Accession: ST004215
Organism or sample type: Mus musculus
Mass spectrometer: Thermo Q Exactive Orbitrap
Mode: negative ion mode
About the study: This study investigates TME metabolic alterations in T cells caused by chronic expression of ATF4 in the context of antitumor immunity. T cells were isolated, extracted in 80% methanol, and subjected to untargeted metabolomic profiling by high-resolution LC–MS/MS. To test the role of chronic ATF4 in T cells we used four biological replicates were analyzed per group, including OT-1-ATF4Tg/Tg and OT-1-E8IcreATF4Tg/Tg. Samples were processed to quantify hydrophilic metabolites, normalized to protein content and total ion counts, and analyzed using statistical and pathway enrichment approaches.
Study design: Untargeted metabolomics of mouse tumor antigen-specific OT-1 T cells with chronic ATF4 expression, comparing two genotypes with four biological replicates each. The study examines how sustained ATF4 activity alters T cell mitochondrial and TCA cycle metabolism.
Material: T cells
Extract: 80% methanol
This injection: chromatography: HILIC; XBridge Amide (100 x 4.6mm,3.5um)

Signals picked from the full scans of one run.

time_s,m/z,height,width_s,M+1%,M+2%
1412,115.040,3.4e5,30,-,-
1412,75.009,2.8e5,35,-,-
1412,92.035,1.8e5,9,-,-
1412,119.031,7.6e4,35,-,-
1412,131.035,7.3e4,11,-,-
1412,118.999,2.9e4,11,-,-
1412,129.052,2.3e4,26,-,-
1416,75.009,2.4e5,11,-,-
1416,60.017,2.5e4,13,-,-
1418,129.061,2.1e4,19,-,-
1420,89.048,3.5e4,11,-,-
1422,136.040,2.4e5,31,-,-
1422,130.051,7.2e4,30,-,-
1422,119.171,5.8e4,22,-,-
1424,119.031,7.3e4,31,-,-
1424,89.034,2.0e4,39,-,-
1425,98.967,2.4e5,20,-,-
1429,115.040,2.7e5,24,-,-
1431,92.035,1.5e5,22,-,-
1431,129.019,7.0e4,85,-,-
1431,145.051,2.8e4,22,-,-
1433,130.082,2.5e4,26,-,-
1435,129.051,1.9e4,22,-,-
1437,89.002,2.9e4,17,-,-
1440,89.034,2.0e4,17,-,-
1440,61.020,2.0e4,13,-,-
1451,119.031,8.0e4,43,-,-
1455,98.967,2.5e5,21,-,-
1455,114.980,2.0e4,37,-,-
1457,118.999,3.1e4,15,-,-
1457,89.047,3.1e4,9,-,-
1457,89.001,2.7e4,13,-,-
1457,129.061,1.8e4,17,-,-
1461,92.035,1.3e5,13,-,-
1466,131.035,4.9e4,7,-,-
1468,142.996,2.0e4,41,-,-
1470,89.048,3.2e4,7,-,-
1470,158.970,2.3e4,96,-,-
1472,178.843,1.8e4,43,-,-
1474,60.993,2.3e5,94,-,-
1474,118.898,4.9e4,16,-,-
1475,176.843,3.2e4,20,-,-
1477,94.981,1.7e5,249,-,-
1477,166.984,1.1e5,267,-,-
1477,119.031,1.0e5,50,-,-
1477,89.002,3.6e4,29,-,-
1477,157.006,2.7e4,110,-,-
1477,293.028,1.8e4,22,-,-
1479,220.971,9.6e4,24,-,-
1479,391.021,7.1e4,35,-,-
1479,119.017,6.2e4,15,-,-
1479,131.035,6.0e4,13,-,-
1479,156.005,4.4e4,68,-,-
1479,222.968,4.2e4,22,-,-
1479,232.925,3.9e4,24,-,-
1479,119.069,3.7e4,16,-,-
1479,130.083,2.8e4,48,-,-
1479,417.025,2.1e4,20,-,-
1481,278.000,2.0e4,13,-,-
1481,245.015,1.8e4,31,-,-
1483,129.061,2.2e4,14,-,-
1486,291.027,1.0e5,24,-,-
1488,92.035,1.5e5,20,-,-
1488,288.909,9.3e4,20,-,-
1488,119.001,5.4e4,18,-,-
1490,286.912,1.6e5,22,-,-
1490,209.934,1.5e5,13,-,-
1490,130.051,7.8e4,44,-,-
1490,212.928,6.8e4,14,-,-
1490,211.931,5.9e4,16,-,-
1494,434.266,8.4e4,7,-,-
1494,89.028,6.8e4,7,-,-
